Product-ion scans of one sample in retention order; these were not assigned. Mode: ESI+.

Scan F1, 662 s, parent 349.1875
{"ms2": [[107.0148,107],[135.1001,98],[148.9346,161],[149.1387,161],[153.0502,55],[164.1514,69],[172.0491,138],[198.0606,52],[204.1565,147],[214.9912,115],[218.0425,135],[220.2166,89],[256.2624,121],[261.1920,138],[345.1399,107],[347.2209,86],[349.1840,1000]]}

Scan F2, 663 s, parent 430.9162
{"ms2": [[90.9743,153],[107.9637,120],[150.1243,177],[151.1233,132],[156.0012,99],[158.9631,1000],[164.9246,107],[181.0787,130],[184.0041,65],[226.9532,127],[230.9189,86],[293.2158,117],[307.1832,99],[308.1187,70],[311.2918,55],[325.1901,125],[357.2259,86],[362.2461,184],[415.2744,65],[418.1100,83],[428.3122,153],[429.3233,143]]}

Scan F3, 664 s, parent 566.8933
{"ms2": [[55.0116,91],[90.9770,108],[158.9639,606],[159.9701,190],[175.1454,97],[226.9514,1000],[227.0222,75],[227.9567,130],[228.9543,172],[249.1534,82],[263.1217,119],[282.3153,73],[294.9391,214],[309.1326,97],[310.9267,88],[362.3067,82],[362.9168,69],[364.1934,135],[421.2860,75],[433.2068,106],[437.4837,71],[564.3549,77]]}

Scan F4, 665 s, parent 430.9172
{"ms2": [[158.9635,1000],[159.9746,116],[160.9750,59],[223.0882,84],[226.9524,446],[265.9615,61],[267.2743,90],[269.1484,95],[284.0914,61],[294.9438,83],[311.3176,66],[333.2328,83],[428.3428,70],[429.3295,228]]}

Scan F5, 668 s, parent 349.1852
{"ms2": [[120.0784,194],[129.9881,130],[164.9344,191],[218.0474,184],[231.0755,181],[340.8224,141],[347.1637,117],[347.2230,147],[349.1835,1000]]}

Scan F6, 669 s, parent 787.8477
{"ms2": [[107.9675,420],[158.9633,336],[174.9554,145],[187.8979,145],[216.9233,133],[226.9506,1000],[243.9342,180],[294.9344,148],[307.9537,136],[310.9286,180],[311.9270,235],[362.9281,359],[379.9240,258],[391.1550,159],[447.9261,171],[450.9041,168],[464.9059,139],[498.9048,148],[514.8779,142],[555.5308,133],[557.1127,139],[609.0035,174]]}

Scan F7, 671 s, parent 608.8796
{"ms2": [[134.9998,95],[158.9652,87],[200.9524,1000],[201.9496,139],[216.9236,77],[226.9486,212],[242.9256,90],[243.9392,92],[265.9568,81],[268.9413,133],[269.9475,83],[294.9628,81],[311.1335,80],[322.8898,78],[336.9230,123],[363.2008,75],[404.9046,77],[414.2809,75],[457.2616,81],[469.3282,84],[569.4077,116],[606.5856,92]]}

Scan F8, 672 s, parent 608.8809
{"ms2": [[127.1179,169],[135.0033,161],[158.9675,251],[173.0861,118],[200.9530,1000],[201.9531,118],[203.0338,115],[207.9692,103],[226.9523,136],[237.1532,113],[242.9312,146],[251.1260,149],[265.9610,113],[266.9958,154],[268.1092,146],[305.1764,113],[310.9292,120],[336.9279,400],[393.2870,128],[437.1826,172],[443.1490,123],[606.5549,113]]}

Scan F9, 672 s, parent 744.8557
{"ms2": [[200.9512,701],[226.9511,378],[257.0645,172],[268.9426,178],[294.9408,318],[336.9268,1000],[337.9442,135],[344.8682,142],[386.8841,127],[394.9305,146],[399.2094,129],[402.9918,163],[404.9135,301],[406.9467,131],[420.8746,120],[430.9073,144],[446.8981,155],[472.8974,159],[540.8904,138],[646.7837,131],[650.8714,118],[650.9355,127]]}

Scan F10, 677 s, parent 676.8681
{"ms2": [[151.0717,89],[158.9668,177],[159.0031,106],[195.0940,97],[200.9522,1000],[226.9528,180],[244.9833,127],[266.9639,108],[268.9250,106],[268.9487,137],[270.9739,97],[336.9275,609],[337.2611,110],[362.9240,114],[369.2066,95],[385.1723,87],[404.9150,108],[420.8893,89],[446.9159,89],[573.5468,91],[588.3830,97],[590.9007,89]]}

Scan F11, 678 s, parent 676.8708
{"ms2": [[135.0058,103],[158.9575,82],[171.1408,101],[197.0999,80],[200.9515,1000],[226.9503,202],[235.1254,84],[253.0944,86],[268.9417,77],[272.0269,84],[294.9369,167],[326.9136,94],[336.8180,77],[336.9249,370],[337.0591,108],[362.9244,86],[393.3103,98],[404.9176,91],[447.8869,98],[608.8011,82],[643.4268,96],[660.8378,77]]}

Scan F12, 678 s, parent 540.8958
{"ms2": [[135.0044,70],[158.9600,60],[200.9514,1000],[201.9546,52],[202.9542,97],[207.1404,83],[215.1007,55],[216.9171,93],[225.9430,58],[226.9503,63],[242.9434,34],[248.1544,109],[248.8822,62],[270.8728,96],[281.1650,67],[310.9149,36],[335.0380,107],[365.1898,86],[373.2238,42],[379.2108,34],[471.2473,83]]}

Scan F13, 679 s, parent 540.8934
{"ms2": [[134.9996,117],[155.0696,78],[158.9597,71],[200.9517,1000],[205.1143,97],[216.9226,81],[249.0577,97],[265.9584,101],[270.9739,81],[307.1814,74],[336.9160,111],[339.2177,69],[352.2461,71],[367.1771,127],[371.2343,67],[383.8709,78],[403.2225,104],[409.1465,101],[442.1932,94],[475.3683,115],[481.2745,92],[539.3348,122]]}

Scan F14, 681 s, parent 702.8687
{"ms2": [[158.9635,229],[174.9550,71],[182.1828,83],[226.9501,1000],[227.9515,104],[253.1448,64],[280.8945,105],[294.9402,288],[295.9366,79],[296.1146,59],[362.3958,65],[362.9235,198],[378.9082,71],[396.8820,65],[430.9160,79],[431.9017,59],[489.9098,68],[498.9192,57],[506.8048,61],[556.0877,64],[634.8781,60],[700.4376,85]]}

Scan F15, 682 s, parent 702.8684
{"ms2": [[90.9747,53],[145.0014,51],[158.9607,50],[161.0168,49],[193.0808,49],[226.9496,1000],[227.9580,48],[228.1052,63],[230.9272,49],[232.9156,49],[294.9352,315],[302.9902,47],[362.9237,217],[365.9056,52],[372.1601,59],[430.8642,52],[430.9054,98],[437.8696,69],[488.4935,57],[498.9114,50],[566.8736,48],[597.9302,48]]}

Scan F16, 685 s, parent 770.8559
{"ms2": [[158.9641,275],[165.0904,89],[175.0292,91],[216.9235,99],[226.9533,1000],[227.9535,152],[243.9376,102],[248.0452,91],[289.0927,136],[294.9407,375],[300.8914,104],[320.8722,95],[362.9296,383],[387.9109,87],[428.8591,97],[430.9155,249],[435.1508,108],[446.9071,104],[568.8280,108],[612.4613,117],[640.8260,165],[708.8288,91]]}

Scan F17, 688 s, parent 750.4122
{"ms2": [[200.9505,156],[201.9724,144],[216.9177,189],[226.9547,303],[227.9556,158],[228.0939,161],[270.9787,139],[284.9093,144],[328.9187,211],[331.2400,189],[343.1382,139],[378.3602,169],[393.2952,239],[456.0586,147],[474.9763,142],[546.8466,172],[634.8914,156],[709.3836,1000],[709.4639,217],[710.3832,428],[711.3755,531],[712.3939,225]]}

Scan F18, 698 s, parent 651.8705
{"ms2": [[76.9181,220],[90.9771,159],[107.9598,134],[135.0030,137],[158.9628,468],[226.9529,1000],[242.9366,143],[243.9427,516],[257.2032,137],[279.1116,140],[294.9397,350],[311.0011,309],[311.9313,166],[336.9258,137],[362.9176,134],[408.9003,134],[546.4383,134],[561.3651,159],[584.3754,185],[649.4167,182],[649.4561,146],[650.3198,242]]}

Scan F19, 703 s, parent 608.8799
{"ms2": [[129.9837,61],[132.9891,54],[135.0013,94],[163.0792,55],[181.0785,61],[197.0753,75],[200.9522,1000],[201.9552,70],[217.1171,75],[226.9499,140],[237.1138,55],[249.1719,57],[265.9585,100],[265.9775,82],[268.9413,115],[271.1029,62],[331.1200,66],[334.9734,55],[336.9283,205],[337.9229,56],[355.0659,55],[393.2957,58]]}

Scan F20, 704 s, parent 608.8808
{"ms2": [[135.0009,156],[158.9607,107],[185.1122,97],[192.0729,69],[199.0329,107],[200.9502,1000],[202.9518,84],[214.9640,92],[226.9504,99],[233.1161,69],[243.9406,89],[249.1528,162],[272.9802,67],[329.1779,67],[337.9372,80],[338.8268,95],[362.1960,67],[364.9319,70],[378.9181,97],[404.9202,70],[407.2783,75],[607.3622,102]]}

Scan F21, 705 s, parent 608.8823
{"ms2": [[132.9957,137],[135.0016,135],[158.9627,203],[200.9512,1000],[201.9528,105],[219.1035,90],[237.1042,129],[253.0915,107],[265.9693,96],[270.9771,171],[271.0107,88],[336.9213,210],[336.9519,99],[337.9150,113],[340.0438,105],[369.9021,126],[482.5341,103],[487.1308,99],[529.0149,94],[561.3904,94],[591.4802,150],[607.0452,116]]}

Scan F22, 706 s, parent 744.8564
{"ms2": [[158.9622,122],[200.9534,709],[201.9548,111],[226.9507,615],[265.9623,113],[268.9343,87],[269.9437,109],[273.1543,104],[294.9323,106],[336.9230,1000],[339.0903,104],[353.2601,96],[362.9347,117],[378.9049,106],[385.2653,104],[404.9086,165],[476.9807,93],[518.8658,113],[678.8656,98],[683.6704,96],[686.5771,122],[721.8205,91]]}

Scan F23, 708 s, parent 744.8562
{"ms2": [[129.9866,171],[200.9497,274],[226.9525,647],[227.9505,164],[270.9767,151],[326.9091,164],[336.9270,942],[346.2543,164],[352.8960,188],[375.9500,164],[396.9053,168],[404.9121,1000],[430.9272,305],[462.8818,192],[472.9034,479],[474.9131,182],[498.9053,178],[540.8880,788],[542.9464,154],[599.8775,175],[608.8822,216],[709.8240,158]]}

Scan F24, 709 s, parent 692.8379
{"ms2": [[149.0199,186],[158.9622,198],[161.0204,157],[173.0794,245],[193.9735,182],[197.9770,170],[200.9506,812],[216.9235,629],[226.9530,1000],[228.9582,160],[243.9763,154],[265.2673,154],[288.0903,182],[294.9384,377],[320.9632,160],[335.0407,170],[336.9225,314],[352.9017,528],[353.2101,189],[364.8657,211],[472.8985,164],[691.1575,230]]}

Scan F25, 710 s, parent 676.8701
{"ms2": [[153.0475,101],[174.9375,140],[200.9520,1000],[201.9549,101],[226.9515,112],[265.9630,196],[269.8596,101],[270.9705,110],[294.9489,103],[310.1587,97],[320.9549,103],[321.2759,110],[336.9289,515],[337.9389,127],[363.1937,99],[378.9063,155],[395.9015,97],[404.9147,166],[437.8626,93],[447.9156,101],[574.7540,112],[596.7842,99]]}

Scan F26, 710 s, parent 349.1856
{"ms2": [[135.1160,94],[150.1292,71],[182.9501,73],[216.0455,115],[217.0500,117],[230.0639,73],[234.1265,128],[247.1408,111],[251.1269,128],[307.1519,69],[349.1853,1000]]}

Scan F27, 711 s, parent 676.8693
{"ms2": [[135.0577,204],[194.1052,260],[200.9518,341],[226.9507,287],[265.9628,281],[268.9392,171],[270.9844,198],[282.2073,168],[296.1768,177],[333.9646,153],[336.9249,1000],[363.9362,153],[404.9119,425],[407.0172,204],[472.8948,545],[474.9360,159],[515.9006,204],[540.8896,260],[542.8869,147],[582.8722,180],[643.8666,168],[674.3979,156]]}

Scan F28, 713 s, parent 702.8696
{"ms2": [[158.9629,204],[193.2003,34],[226.9527,1000],[226.9892,42],[227.9557,33],[255.9339,45],[265.9606,42],[270.9919,36],[294.9392,172],[295.9792,35],[327.2282,54],[330.2375,44],[362.9286,251],[401.9512,34],[430.9170,132],[491.8657,38],[498.8952,59],[502.8839,40],[563.7619,36],[566.8896,53],[569.2755,54],[634.8865,38]]}

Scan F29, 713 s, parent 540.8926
{"ms2": [[134.9981,93],[158.9591,231],[197.9763,164],[200.9497,1000],[201.1757,82],[213.2087,96],[226.9505,85],[249.1471,151],[250.8747,138],[264.1687,125],[268.9613,111],[282.3187,167],[294.9530,88],[315.9015,133],[319.1570,111],[324.3617,125],[378.9180,119],[388.8609,119],[404.2327,117],[538.3033,138],[538.3864,109],[539.2179,119]]}

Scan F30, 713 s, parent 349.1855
{"ms2": [[131.0069,161],[148.1146,167],[150.1317,136],[194.0754,119],[213.0140,133],[232.0544,110],[271.1328,138],[305.1601,124],[331.2219,164],[334.1404,113],[349.1880,1000]]}

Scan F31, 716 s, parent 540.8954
{"ms2": [[90.9845,126],[129.9906,287],[132.9906,232],[135.0119,132],[158.9644,176],[197.1146,135],[200.9528,1000],[214.0258,144],[218.1154,126],[226.9521,355],[227.9568,152],[256.2522,150],[268.9676,179],[282.2817,164],[329.2398,150],[336.9288,179],[364.2600,199],[389.1589,126],[399.2264,150],[401.2450,155],[479.4016,129],[539.2267,135]]}

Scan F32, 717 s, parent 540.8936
{"ms2": [[129.9863,102],[158.9633,93],[179.1026,95],[192.9156,93],[197.9736,113],[200.9509,1000],[228.9635,121],[264.9328,155],[265.9606,75],[266.9872,66],[268.9582,88],[269.9872,55],[283.2760,60],[289.1409,93],[311.1797,117],[367.2139,60],[473.3213,106],[494.3408,117],[517.2416,75],[517.3911,46]]}

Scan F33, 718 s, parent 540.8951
{"ms2": [[107.9657,104],[129.9832,184],[158.9660,104],[200.9514,1000],[201.9547,229],[226.9558,136],[249.1162,172],[253.1435,116],[262.1515,141],[268.9781,161],[270.2852,158],[270.9814,141],[283.2864,141],[339.0587,116],[345.1621,150],[345.1880,124],[371.2258,167],[404.1334,127],[427.1278,130],[473.1704,104],[485.5227,107],[538.3551,121]]}

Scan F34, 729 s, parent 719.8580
{"ms2": [[158.9638,179],[226.9491,1000],[226.9790,157],[242.9192,142],[243.9406,281],[265.9655,148],[266.9466,182],[295.1497,139],[310.9189,173],[311.9321,151],[362.9206,466],[378.9167,170],[379.9112,133],[430.9026,179],[436.8615,145],[443.9446,179],[449.8640,188],[464.9004,148],[515.1226,142],[562.8378,139],[716.5621,182],[716.6473,157]]}

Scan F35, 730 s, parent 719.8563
{"ms2": [[158.9643,272],[200.9514,157],[226.9500,1000],[243.9431,512],[259.9345,171],[294.9478,180],[311.9237,292],[317.1218,167],[354.8926,200],[362.9274,167],[363.9171,164],[401.3753,164],[420.8964,174],[434.8979,197],[447.9250,174],[513.0070,174],[596.8937,177],[597.3994,161],[670.0892,157],[674.7957,190],[717.3890,197],[717.5626,193]]}

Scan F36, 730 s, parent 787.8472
{"ms2": [[158.9611,268],[200.9544,110],[218.9738,176],[226.9498,1000],[242.9197,117],[243.9393,268],[294.9207,128],[311.9249,142],[336.9280,158],[344.8644,144],[362.9292,359],[378.9134,178],[404.9117,137],[409.1434,144],[430.9031,178],[447.9045,352],[586.5485,142],[631.5037,121],[669.8522,144],[685.6071,112],[785.1360,112],[786.0117,133]]}

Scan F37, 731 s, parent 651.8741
{"ms2": [[107.9636,115],[158.9645,162],[200.9469,117],[201.9496,159],[209.1077,145],[216.9149,134],[226.9516,1000],[242.9385,134],[243.9427,469],[244.9768,137],[299.0717,159],[309.0308,145],[309.1288,148],[311.9286,196],[319.2561,137],[368.8850,123],[377.1183,126],[379.9159,184],[433.2188,168],[445.1758,126],[563.5108,140],[596.7495,148]]}

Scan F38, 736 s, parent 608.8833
{"ms2": [[121.0984,90],[129.9829,132],[158.9631,213],[200.9504,1000],[226.9497,200],[242.9271,106],[270.9669,84],[280.9972,102],[303.1170,106],[310.9237,104],[314.1118,88],[330.1735,77],[336.9287,213],[350.2018,84],[396.9604,84],[399.2515,79],[465.2856,81],[502.8777,83],[605.5284,79],[606.4326,83],[606.4690,90],[606.8023,94]]}

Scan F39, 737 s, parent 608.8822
{"ms2": [[132.9862,137],[134.9977,71],[136.1095,55],[158.9648,77],[200.9510,1000],[201.9450,78],[202.9908,53],[218.1320,56],[226.9517,267],[256.9108,60],[265.9654,55],[270.9673,60],[294.9325,51],[311.9189,53],[321.1777,76],[333.9638,53],[336.9274,153],[338.9392,53],[362.9328,58],[379.9236,56],[404.9183,60],[488.8617,60]]}

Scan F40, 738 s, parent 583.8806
{"ms2": [[90.9770,172],[107.9653,149],[108.9483,190],[129.9840,175],[158.9644,482],[174.9586,132],[200.9499,129],[222.1195,181],[226.9533,1000],[243.9402,269],[244.9963,140],[248.9306,135],[293.1036,146],[294.9416,123],[311.1236,155],[329.2360,135],[332.9267,175],[335.1163,140],[354.8980,140],[395.2803,126],[551.3099,117],[581.8950,190]]}

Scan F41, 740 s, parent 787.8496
{"ms2": [[175.9529,156],[226.9512,1000],[227.9623,150],[243.9443,396],[267.1277,145],[285.9223,169],[294.9443,435],[378.9095,362],[379.9106,301],[404.9144,245],[430.9029,340],[430.9330,222],[446.9078,504],[447.2545,161],[447.8994,625],[472.9006,169],[478.0101,145],[514.8784,148],[566.8881,222],[582.8739,153],[583.8934,150],[598.8512,145]]}

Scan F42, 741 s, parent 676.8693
{"ms2": [[160.9722,119],[200.9546,423],[226.9538,311],[265.9549,138],[268.9489,111],[269.9518,98],[336.9257,768],[338.9604,96],[362.9161,106],[402.8146,102],[404.9176,1000],[405.9240,102],[405.9722,94],[472.9054,459],[473.8983,109],[504.2360,102],[540.8713,119],[540.9037,94],[572.8439,113],[582.7845,113],[651.8616,96],[673.4412,113]]}

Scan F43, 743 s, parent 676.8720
{"ms2": [[135.0047,106],[200.9533,1000],[226.9514,515],[227.9581,234],[265.9630,128],[268.9605,106],[270.9730,145],[271.9716,121],[291.1569,123],[321.0645,125],[336.9307,381],[338.9659,104],[351.1985,221],[362.9272,109],[404.9062,115],[404.9441,121],[430.9139,121],[476.0122,113],[477.1766,104],[511.3322,106],[514.8865,104],[674.6000,109]]}

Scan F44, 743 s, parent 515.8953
{"ms2": [[90.9748,249],[107.9647,245],[124.0847,292],[158.9630,1000],[162.0488,240],[173.0181,192],[174.9949,288],[189.0509,197],[200.9465,236],[217.1168,210],[226.9516,843],[242.9319,245],[250.1621,249],[252.9650,205],[275.0522,253],[295.9407,214],[315.1812,271],[317.1505,201],[364.1833,245],[381.2759,210],[473.2980,210],[513.3773,258]]}

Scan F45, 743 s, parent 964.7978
{"ms2": [[158.9616,377],[190.0427,166],[216.9206,185],[226.9516,1000],[265.9606,156],[270.9748,182],[294.9354,169],[311.1259,166],[351.9224,156],[352.9044,316],[420.8784,169],[430.9074,236],[468.1642,169],[488.8810,320],[557.8786,224],[558.8703,166],[608.8788,160],[624.8342,284],[640.8508,156],[692.8480,268],[693.8645,271],[760.8200,169]]}

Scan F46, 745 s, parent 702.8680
{"ms2": [[153.1214,40],[158.9645,167],[163.0338,44],[200.9596,45],[226.9521,1000],[227.9570,43],[234.9099,47],[243.9413,49],[268.9385,49],[294.9401,160],[295.9442,39],[296.9923,43],[336.9402,40],[362.9267,209],[386.9443,38],[430.9055,63],[430.9924,58],[498.8909,72],[504.8651,39],[556.8468,40],[597.9031,54],[665.4328,49]]}

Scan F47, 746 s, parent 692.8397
{"ms2": [[158.9625,213],[197.9763,112],[200.9504,321],[216.9222,345],[218.9200,319],[226.9527,1000],[270.9692,130],[294.9409,255],[295.1582,108],[310.9409,108],[336.9245,241],[352.8933,175],[352.9809,114],[353.9213,317],[360.9142,110],[420.8910,112],[421.9441,114],[422.8890,130],[447.9059,133],[546.8283,108],[690.3393,127],[690.5753,114]]}

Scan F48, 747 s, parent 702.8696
{"ms2": [[107.9638,44],[150.1244,39],[158.9639,263],[226.9513,1000],[227.9558,73],[275.8954,48],[294.9375,218],[295.9403,39],[332.2478,49],[362.9268,187],[363.9281,41],[364.9292,53],[366.4362,39],[368.9472,41],[429.8501,44],[430.9173,68],[472.9106,42],[474.4129,42],[495.2836,39],[498.8954,44],[699.4938,44],[700.5522,39]]}

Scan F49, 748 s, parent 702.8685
{"ms2": [[134.0197,38],[142.9485,56],[158.9626,128],[161.0100,45],[200.9442,49],[216.9243,44],[226.9523,1000],[227.9531,55],[294.9406,185],[308.9688,51],[333.1777,38],[362.9283,165],[363.9216,43],[379.2365,45],[383.3167,58],[401.9440,39],[425.7798,40],[431.9291,43],[437.4472,40],[582.8850,39],[633.4143,38],[637.2668,38]]}

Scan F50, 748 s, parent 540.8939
{"ms2": [[129.9842,72],[132.9896,125],[135.0066,90],[200.9535,1000],[200.9756,180],[201.1958,41],[201.9701,68],[203.0318,98],[203.1625,33],[207.1303,96],[211.0873,147],[223.1353,86],[226.9500,342],[239.9732,70],[243.9355,78],[298.9109,68],[307.0967,94],[401.3537,110],[471.3324,76],[538.4290,47],[539.3530,96]]}

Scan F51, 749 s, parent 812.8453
{"ms2": [[150.1282,1000],[150.1539,135],[153.1414,108],[158.9657,114],[200.9546,121],[226.9521,547],[243.9350,105],[276.9811,141],[294.9398,114],[362.9203,204],[371.8933,112],[404.9188,238],[430.8990,126],[470.8961,117],[471.2373,112],[472.9014,253],[540.8979,242],[542.9548,112],[608.8884,117],[609.0506,117],[764.8912,105],[809.5287,112]]}

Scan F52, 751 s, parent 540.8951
{"ms2": [[129.9928,73],[132.9868,192],[135.0002,145],[158.9622,190],[174.9477,92],[177.0917,116],[200.9509,1000],[201.9580,92],[202.9916,107],[203.0682,126],[218.9125,78],[221.1235,88],[226.9481,149],[251.0256,116],[270.9813,156],[294.8910,118],[294.9423,118],[341.3338,97],[385.1996,85],[387.9974,97],[406.3314,116],[538.5749,121]]}

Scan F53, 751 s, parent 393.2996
{"ms2": [[149.0289,620],[167.0345,676],[174.1274,408],[179.0729,1000],[191.0677,521],[309.1742,577],[335.1774,592],[349.1879,563],[391.2460,789]]}

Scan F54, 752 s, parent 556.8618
{"ms2": [[129.9905,195],[158.9641,507],[200.9528,319],[216.9205,1000],[217.0379,181],[226.9509,695],[227.9468,238],[235.1322,181],[251.1202,181],[285.0904,178],[294.1328,198],[322.2035,235],[333.1402,171],[352.9017,185],[353.9044,171],[374.2021,181],[414.3051,171],[495.8763,161],[520.3501,195],[553.3010,161],[554.3735,218],[554.4749,178]]}

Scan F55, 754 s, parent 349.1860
{"ms2": [[59.0584,49],[106.0694,163],[122.0646,123],[129.9836,178],[136.1149,156],[230.0531,169],[232.0569,147],[244.0495,203],[291.1537,144],[349.1825,1000]]}

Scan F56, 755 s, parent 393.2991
{"ms2": [[123.9407,836],[125.9338,869],[149.0239,820],[156.9793,820],[158.9626,918],[179.1394,902],[191.1418,574],[205.0638,770],[221.0731,1000],[275.2241,525],[281.1757,623],[281.2057,853],[282.1844,902],[303.2469,721],[312.3631,574],[320.1775,803],[361.1516,951],[366.1649,787],[381.1713,688],[391.1661,672],[391.2123,737],[391.2256,902]]}

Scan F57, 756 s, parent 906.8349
{"ms2": [[120.9876,191],[158.9618,208],[177.0097,154],[226.9485,689],[294.9345,577],[311.9239,181],[362.9257,799],[363.9354,249],[385.2193,171],[418.9320,160],[430.9144,1000],[431.9214,311],[432.9252,181],[472.8920,195],[498.8965,775],[566.8870,433],[650.8660,157],[702.8884,249],[731.6561,181],[763.0406,154],[770.8558,191],[777.8113,198]]}

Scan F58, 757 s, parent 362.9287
{"ms2": [[90.9757,457],[109.1019,199],[158.9630,1000],[179.0970,158],[179.1476,231],[193.1531,204],[217.0410,172],[226.9480,394],[230.0553,675],[230.0878,118],[231.0488,163],[232.0556,326],[233.0588,344],[240.0554,186],[241.0589,326],[242.0538,154],[243.0684,267],[243.2174,176],[294.0955,199],[306.0888,294],[361.1369,281],[361.1823,208]]}

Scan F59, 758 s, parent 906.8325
{"ms2": [[139.8669,122],[158.9681,147],[216.9296,135],[226.9509,696],[242.9319,124],[243.9440,129],[249.1658,159],[294.9406,201],[326.1524,131],[329.2471,145],[361.1029,138],[362.9241,622],[363.0001,133],[363.9334,124],[379.9276,138],[430.9131,1000],[437.8623,122],[498.9021,318],[515.8750,135],[566.8922,178],[693.3327,138],[904.2794,124]]}

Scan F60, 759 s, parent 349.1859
{"ms2": [[129.9862,77],[212.0102,115],[228.0429,48],[232.0574,115],[240.0529,92],[274.9507,117],[289.1848,100],[290.1874,38],[293.1307,90],[294.1947,54],[297.1514,144],[303.1921,85],[347.1795,110],[349.1833,1000]]}

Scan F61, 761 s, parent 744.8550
{"ms2": [[158.9594,674],[200.9527,1000],[226.9506,445],[227.9597,171],[228.9604,165],[265.9551,158],[268.9387,332],[270.9818,152],[336.9283,900],[362.9252,174],[378.9235,145],[403.3067,165],[404.9172,732],[404.9737,190],[415.2767,145],[431.9215,213],[495.7906,148],[530.8561,184],[540.9037,174],[566.8818,165],[662.8045,155],[724.8020,148]]}

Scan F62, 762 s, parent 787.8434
{"ms2": [[135.0010,166],[158.9703,191],[226.9555,1000],[242.9394,148],[243.9459,249],[263.1908,163],[270.9874,151],[294.9489,166],[310.9279,280],[311.9231,157],[336.9425,163],[342.8745,175],[347.0810,148],[378.9096,449],[394.2656,169],[404.9205,289],[425.3663,145],[430.9189,375],[445.1071,148],[446.9047,243],[447.8997,326],[658.8756,172]]}

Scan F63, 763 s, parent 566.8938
{"ms2": [[55.9410,51],[158.9622,400],[159.9660,68],[216.9299,44],[218.9129,42],[226.9512,1000],[227.9600,43],[228.9549,65],[283.0750,60],[294.9373,67],[295.9417,55],[296.9936,58],[310.9339,46],[362.9207,50],[366.8991,46],[394.1770,63],[436.8723,44],[503.3682,49],[504.3778,74],[564.3056,59],[565.2752,63],[565.3177,43]]}

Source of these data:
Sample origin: Acropora yongei
MS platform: maXis
Method: C18 UPLC, positive ESI, maXis Q-TOF
Extract: 70% methanol
Material: coral tissue extract
Study: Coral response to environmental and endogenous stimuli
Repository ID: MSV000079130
